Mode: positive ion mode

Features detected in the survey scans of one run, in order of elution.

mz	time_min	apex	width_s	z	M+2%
1376.331	0.79	3.8e1	3	-	-
1369.359	0.79	3.6e1	3	-	-
1350.360	0.79	3.5e1	2	-	-
1216.429	0.79	6.5e1	3	-	-
1031.526	0.79	6.2e1	3	-	-
863.584	0.79	3.9e1	2	-	-
922.538	0.79	2.5e1	3	-	-
196.871	0.81	5.6e1	2	-	-
133.059	0.83	6.7e1	2	-	-
581.920	0.85	1.6e1	4	-	-
646.716	0.85	1.5e1	4	-	-
149.062	0.85	6.3e1	4	-	-
131.053	0.85	3.8e1	4	-	-
118.086	0.87	4.3e1	3	-	-
252.972	0.87	3.9e1	3	-	-
203.049	0.88	3.8e1	4	-	-
114.973	0.88	1.5e1	4	-	-
166.915	0.90	2.1e1	5	-	-
870.291	0.90	1.2e1	3	-	-
157.014	0.93	3.1e1	4	-	-
725.193	0.94	5.4e1	4	-	-
161.090	0.94	4.4e1	4	-	-
541.133	0.95	6.8e1	3	-	-
275.988	0.95	5.5e1	2	-	-
414.046	0.95	4.4e1	2	-	-
112.052	0.95	3.5e1	2	-	-
115.036	0.95	3.3e1	5	-	-
143.032	0.95	1.8e1	5	-	-
101.022	0.95	1.5e1	4	-	-
217.129	0.96	6.0e1	2	-	-
837.115	0.96	5.0e1	5	-	-
152.055	0.96	4.6e1	3	-	-
109.026	0.96	3.3e1	4	-	-
799.113	0.96	2.3e1	5	-	-
859.104	0.97	5.6e1	4	-	-
362.997	0.97	2.3e1	4	-	-
247.040	0.98	6.2e1	5	-	-
553.056	0.98	3.8e1	4	-	-
776.110	0.98	3.4e1	4	-	-
495.015	0.98	3.2e1	8	-	-
531.060	0.98	2.8e1	6	-	-
462.179	0.98	1.3e1	3	-	-
368.002	0.99	2.1e1	3	-	-
315.922	0.99	1.0e1	4	-	-
875.065	1.00	1.8e1	4	-	-
219.024	1.01	1.1e1	6	-	-
321.962	1.02	2.1e1	4	-	-
134.043	1.04	2.3e1	3	-	-
129.020	1.05	1.1e1	6	-	-
205.952	1.06	3.0e1	6	-	-
247.044	1.07	4.9e1	3	-	-
455.103	1.07	1.0e1	3	-	-
105.107	1.07	1.0e1	4	-	-
277.970	1.10	6.4e1	5	-	-
291.012	1.10	2.1e1	4	-	-
205.949	1.11	3.4e1	6	-	-
157.011	1.12	3.1e1	15	-	-
113.963	1.12	1.7e1	5	-	-
189.034	1.12	1.5e1	7	-	-
322.969	1.12	3.7e1	4	-	-
333.952	1.12	1.5e1	5	-	-
130.966	1.12	1.5e1	6	-	-
278.965	1.12	1.1e1	3	-	-
222.933	1.12	1.0e1	5	-	-
143.949	1.13	1.2e1	3	-	-
382.083	1.14	3.0e1	4	-	-
531.070	1.14	1.2e1	5	-	-
393.979	1.15	1.0e1	4	-	-
276.114	1.16	3.5e1	8	-	-
265.010	1.16	1.3e1	6	-	-
145.965	1.16	1.0e1	6	-	-
113.966	1.17	2.6e1	7	-	-
348.056	1.17	2.0e1	5	-	-
148.062	1.18	4.5e1	7	-	-
383.080	1.18	2.3e1	5	-	-
130.967	1.21	2.5e1	3	-	-
128.951	1.21	2.4e1	16	-	-
148.058	1.23	3.3e1	6	-	-
158.963	1.23	2.8e1	8	-	-
193.933	1.24	1.0e1	6	-	-
130.970	1.26	2.0e1	2	-	-
163.100	1.26	1.2e1	5	-	-
152.055	1.27	3.3e1	3	-	-
148.061	1.27	2.8e1	4	-	-
145.966	1.27	1.2e1	5	-	-
217.951	1.27	1.0e1	6	-	-
138.056	1.29	1.1e1	8	-	-
169.990	1.29	1.7e1	4	-	-
146.092	1.30	5.3e1	4	-	-
115.040	1.30	2.5e1	5	-	-
101.023	1.30	2.3e1	5	-	-
112.050	1.30	1.6e1	3	-	-
169.984	1.30	1.2e1	5	-	-
136.063	1.31	3.7e1	3	-	-
115.962	1.31	1.1e1	5	-	-
217.129	1.32	5.7e1	4	-	-
161.092	1.32	4.0e1	3	-	-
157.015	1.33	1.5e1	3	-	-
107.953	1.33	1.0e1	7	-	-
104.108	1.34	2.9e1	7	-	-
152.052	1.34	1.8e1	5	-	-
113.962	1.35	3.3e1	5	-	-
186.962	1.35	1.2e1	5	-	-
141.958	1.37	4.6e1	21	-	-
130.964	1.37	2.2e1	7	-	-
143.954	1.37	1.5e1	11	-	-
147.073	1.37	1.0e1	7	-	-
158.960	1.39	3.9e1	17	-	-
134.037	1.40	1.3e1	4	-	-
465.975	1.40	1.9e1	5	-	-
128.950	1.41	3.0e1	15	-	-
186.960	1.41	1.1e1	7	-	-
104.056	1.44	2.6e1	5	-	-
112.957	1.45	1.0e1	4	-	-
104.105	1.47	2.6e1	11	-	-
115.037	1.47	1.1e1	4	-	-
443.964	1.48	2.1e1	4	-	-
320.138	1.48	1.5e1	4	-	-
227.016	1.49	7.0e1	4	-	-
141.016	1.49	6.7e1	4	-	-
148.059	1.49	1.9e1	8	-	-
440.978	1.51	4.6e1	4	-	-
409.020	1.51	3.7e1	3	-	-
406.146	1.51	3.2e1	3	-	-
673.178	1.51	3.2e1	2	-	-
544.122	1.51	2.2e1	3	-	-
147.029	1.51	4.9e1	4	-	-
175.020	1.51	3.7e1	5	-	-
193.030	1.51	2.0e1	3	-	-
229.152	1.52	4.9e1	5	-	-
201.954	1.52	3.7e1	6	-	-
514.122	1.52	1.1e1	3	-	-
346.123	1.56	2.0e1	4	-	-
256.131	1.56	2.5e1	6	-	-
128.953	1.59	3.4e1	19	-	-
152.059	1.59	1.0e1	4	-	-
113.963	1.60	3.5e1	5	-	-
153.038	1.60	2.3e1	4	-	-
360.137	1.60	1.0e1	5	-	-
117.937	1.61	1.2e1	6	-	-
158.962	1.63	4.8e1	6	-	-
130.048	1.63	3.0e1	3	-	-
170.080	1.64	2.0e1	5	-	-
337.085	1.64	1.1e1	3	-	-
130.968	1.65	4.2e1	11	-	-
143.957	1.67	1.8e1	12	-	-
158.959	1.71	6.0e1	7	-	-
121.066	1.72	2.3e1	5	-	-
145.929	1.72	1.4e1	6	-	-
182.078	1.73	2.3e1	6	-	-
117.937	1.73	2.2e1	5	-	-
138.997	1.73	1.1e1	3	-	-
141.959	1.79	6.2e1	18	-	-
186.954	1.79	1.9e1	8	-	-
643.162	1.82	5.8e1	4	1	-
514.122	1.83	5.9e1	3	-	-
385.081	1.83	2.7e1	3	-	-
331.062	1.83	1.2e1	2	-	-
333.132	1.84	3.9e1	4	-	-
313.564	1.84	1.6e1	3	-	-
229.151	1.87	4.4e1	5	-	-
166.062	1.88	4.9e1	4	-	-
114.072	1.88	1.2e1	4	-	-
229.155	1.89	4.3e1	9	-	-
666.052	1.89	4.2e1	4	-	-
130.049	1.89	5.8e1	4	-	-
119.049	1.89	4.3e1	3	-	-
538.116	1.89	3.8e1	4	-	-
615.161	1.89	3.3e1	4	-	-
269.158	1.90	5.7e1	3	-	-
289.971	1.90	4.7e1	3	-	-
113.961	1.90	3.2e1	10	-	-
189.952	1.90	2.7e1	3	-	-
275.561	1.90	2.6e1	4	-	-
152.054	1.91	3.7e1	3	-	-
117.932	1.92	1.3e1	3	-	-
159.025	1.93	1.7e1	6	-	-
130.967	1.94	3.6e1	14	-	-
142.052	1.94	2.5e1	4	-	-
170.041	1.94	5.4e1	3	-	-
169.010	1.94	4.9e1	4	-	-
145.933	1.94	1.0e1	3	-	-
133.102	1.99	3.3e1	3	-	-
186.956	2.00	1.9e1	7	-	-
159.959	2.01	1.0e1	4	-	-
113.965	2.02	3.9e1	6	-	-
702.143	2.02	1.1e1	5	-	-
148.056	2.03	1.2e1	4	-	-
152.054	2.06	4.9e1	2	-	-
284.104	2.06	2.8e1	2	-	-
241.158	2.10	2.4e1	6	-	-
112.955	2.11	1.3e1	5	-	-
143.118	2.11	1.0e1	3	-	-
114.972	2.11	1.0e1	4	-	-
111.020	2.14	1.5e1	6	-	-
114.969	2.16	1.7e1	17	-	-
307.076	2.18	1.3e1	4	-	-
117.941	2.19	1.0e1	6	-	-
128.951	2.21	4.9e1	9	-	-
481.104	2.22	1.6e1	4	-	-
186.954	2.23	2.6e1	6	-	-
114.071	2.23	1.2e1	6	-	-
132.098	2.23	1.1e1	3	-	-
150.050	2.24	1.5e1	3	-	-
111.979	2.24	1.0e1	6	-	-
130.968	2.26	4.4e1	5	-	-
323.074	2.27	1.0e1	2	-	-
158.004	2.28	1.2e1	5	-	-
128.949	2.29	3.6e1	4	-	-
139.037	2.29	1.2e1	3	-	-
141.052	2.31	1.1e1	3	-	-
117.930	2.33	1.0e1	4	-	-
130.965	2.33	4.9e1	21	-	-
286.145	2.35	2.3e1	2	-	-
130.968	2.41	5.1e1	13	-	-
128.949	2.44	4.4e1	7	-	-
111.021	2.44	1.9e1	9	-	-
159.959	2.44	1.1e1	7	-	-
321.086	2.44	1.5e1	3	-	-
145.928	2.49	2.1e1	4	-	-
219.968	2.53	2.9e1	3	-	-
149.058	2.56	5.8e1	3	-	-
103.054	2.56	4.2e1	3	-	-
107.048	2.56	2.6e1	4	-	-
745.371	2.57	1.2e1	5	-	-
137.057	2.58	1.7e1	4	-	-
128.953	2.63	4.2e1	10	-	-
368.090	2.63	3.2e1	4	-	-
169.048	2.65	2.2e1	4	-	-
145.934	2.66	2.3e1	5	-	-
384.009	2.66	1.9e1	3	-	-
100.508	2.66	1.0e1	5	-	-
130.968	2.66	4.1e1	3	-	-
369.992	2.66	2.6e1	3	-	-
165.053	2.68	2.1e1	5	-	-
195.119	2.68	1.4e1	5	-	-
130.963	2.70	4.7e1	4	-	-
114.969	2.70	1.4e1	5	-	-
202.105	2.71	6.0e1	2	-	-
242.100	2.72	7.0e1	3	-	-
186.956	2.72	3.1e1	14	-	-
184.096	2.72	2.4e1	2	-	-
290.170	2.74	1.8e1	3	-	-
145.926	2.76	1.5e1	8	-	-
246.141	2.77	2.9e1	2	-	-
404.147	2.78	3.2e1	8	-	-
111.979	2.79	1.7e1	10	-	-
186.956	2.82	2.6e1	7	-	-
110.015	2.83	1.0e1	6	-	-
203.137	2.86	7.1e1	3	-	-
259.040	2.87	4.7e1	4	-	-
189.125	2.88	3.0e1	4	-	-
115.963	2.88	1.3e1	5	-	-
231.167	2.92	1.7e1	5	-	-
243.137	2.93	2.6e1	3	-	-
342.213	2.94	3.9e1	3	-	-
314.184	2.94	1.4e1	4	-	-
111.977	2.97	1.3e1	4	-	-
130.966	3.01	5.0e1	24	-	-
114.972	3.02	1.6e1	10	-	-
146.057	3.03	1.7e1	4	-	-
186.958	3.04	3.4e1	8	-	-
298.098	3.05	4.6e1	3	-	-
115.965	3.07	1.1e1	3	-	-
235.140	3.10	6.1e1	3	-	-
229.153	3.10	4.8e1	6	-	-
128.951	3.10	4.5e1	38	1	-
112.962	3.10	1.4e1	3	-	-
141.960	3.12	4.5e1	20	-	-
157.084	3.15	1.8e1	5	-	-
145.927	3.16	2.2e1	6	-	-
130.063	3.20	1.8e1	4	-	-
192.065	3.20	2.6e1	4	-	-
115.967	3.20	1.4e1	6	-	-
307.164	3.23	6.4e1	4	-	-
111.981	3.23	1.1e1	4	-	-
166.088	3.25	1.4e1	4	-	-
115.963	3.25	1.0e1	6	-	-
158.080	3.26	1.3e1	3	-	-
111.018	3.28	2.5e1	18	-	-
110.016	3.29	1.0e1	3	-	-
158.001	3.31	1.4e1	14	-	-
171.059	3.32	1.2e1	3	-	-
261.139	3.35	4.3e1	3	-	-
111.985	3.35	1.1e1	4	-	-
209.150	3.36	1.6e1	2	-	-
110.017	3.38	1.3e1	3	-	-
599.165	3.39	1.8e1	4	-	-
190.047	3.39	1.6e1	4	-	-
141.958	3.41	4.2e1	27	-	-
113.963	3.42	5.6e1	63	-	-
117.937	3.42	1.1e1	6	-	-
130.967	3.43	6.4e1	28	-	-
147.042	3.43	2.4e1	5	-	-
115.966	3.45	1.8e1	7	-	-
339.094	3.45	1.0e1	2	-	-
141.954	3.46	3.7e1	4	-	-
145.928	3.47	1.2e1	4	-	-
112.957	3.49	1.3e1	14	-	-
156.966	3.51	1.1e1	8	-	-
611.141	3.52	3.7e1	3	-	-
131.070	3.52	1.1e1	3	-	-
100.507	3.53	1.0e1	16	-	-
341.129	3.53	1.0e1	3	-	-
112.015	3.54	1.6e1	7	-	-
114.971	3.55	1.2e1	7	-	-
127.072	3.57	1.6e1	2	-	-
457.094	3.58	1.0e1	5	-	-
157.999	3.59	1.4e1	6	-	-
110.012	3.59	1.1e1	3	-	-
634.549	3.60	1.0e1	3	-	-
603.127	3.61	5.5e1	4	-	-
563.133	3.61	5.2e1	4	-	-
634.052	3.61	3.2e1	3	-	-
1162.273	3.61	2.9e1	2	-	-
597.139	3.61	1.4e1	3	-	-
693.065	3.62	7.2e1	4	-	-
614.145	3.62	2.8e1	3	-	-
100.506	3.68	1.4e1	5	-	-
128.951	3.70	5.2e1	33	-	-
141.958	3.70	3.7e1	23	-	-
117.940	3.70	1.0e1	3	-	-
113.965	3.72	4.6e1	5	-	-
145.926	3.72	1.5e1	8	-	-
773.219	3.72	1.2e1	4	-	-
115.965	3.73	1.5e1	7	-	-
112.013	3.73	1.1e1	7	-	-
111.018	3.74	2.8e1	32	-	-
111.981	3.74	1.6e1	4	-	-
149.950	3.75	1.0e1	3	-	-
408.186	3.76	1.6e1	4	-	-
186.958	3.78	3.2e1	12	-	-
112.957	3.79	1.9e1	5	-	-
607.595	3.80	4.9e1	3	2	-
681.068	3.80	4.6e1	3	1	49
634.561	3.80	2.3e1	3	-	-
1741.402	3.81	4.0e1	2	-	-
585.151	3.81	3.3e1	3	-	-
338.541	3.81	3.0e1	4	2	-
619.096	3.81	2.7e1	3	-	-
1163.298	3.81	2.4e1	2	-	-
580.833	3.81	2.2e1	3	-	-
680.057	3.81	5.8e1	4	-	-
1214.185	3.81	5.2e1	4	-	-
1183.272	3.81	3.2e1	3	1	-
629.106	3.81	1.2e1	5	-	-
177.051	3.83	1.7e1	5	-	-
582.858	3.85	1.5e1	4	-	-
634.060	3.86	5.4e1	2	-	-
597.144	3.88	2.1e1	5	-	-
564.144	3.88	1.7e1	5	-	-
547.143	3.89	6.5e1	4	-	-
1183.215	3.89	1.5e1	3	-	-
158.006	3.89	1.2e1	8	-	-
171.992	3.89	1.0e1	3	-	-
568.151	3.90	6.1e1	2	-	-
587.143	3.90	5.4e1	3	-	-
233.084	3.91	7.0e1	4	-	-
112.955	3.91	1.1e1	5	-	-
112.017	3.92	1.2e1	7	-	-
723.091	3.92	3.3e1	3	-	-
609.135	3.94	6.3e1	3	-	-
627.150	3.94	3.1e1	2	-	-
111.019	3.97	2.8e1	14	-	-
757.196	3.97	1.8e1	5	-	-
787.207	3.97	1.3e1	3	-	-
215.125	3.97	1.3e1	3	-	-
179.064	3.97	1.0e1	5	-	-
186.956	3.97	3.3e1	10	-	-
757.219	3.97	2.7e1	4	-	-
728.215	3.98	2.7e1	3	-	-
727.195	3.99	3.4e1	4	-	-
145.930	3.99	1.1e1	4	-	-
114.970	4.00	1.4e1	7	-	-
115.961	4.01	1.3e1	3	-	-
130.966	4.02	5.9e1	9	-	-
337.054	4.02	4.5e1	3	-	-
111.981	4.02	1.7e1	8	-	-
100.507	4.02	1.1e1	8	-	-
112.958	4.03	1.5e1	7	-	-
653.795	4.03	1.8e1	3	-	-
158.000	4.03	1.3e1	7	-	-
652.805	4.04	5.2e1	2	2	-
665.074	4.06	5.2e1	5	1	-
592.102	4.06	4.5e1	2	-	-
592.616	4.06	2.6e1	3	-	-
659.080	4.06	2.2e1	3	-	-
1130.295	4.07	6.7e1	3	-	-
445.116	4.07	2.1e1	3	-	-
565.704	4.07	1.9e1	3	-	-
528.028	4.07	1.0e1	2	-	-
1151.271	4.08	3.4e1	3	-	-
613.152	4.08	1.5e1	6	-	-
956.131	4.08	7.1e1	3	1	-
730.039	4.09	7.3e1	2	-	-
1295.179	4.09	2.2e1	2	-	-
731.058	4.10	3.5e1	3	-	-
156.975	4.10	1.0e1	4	-	-
773.182	4.15	4.2e1	4	-	-
111.982	4.16	1.8e1	3	-	-
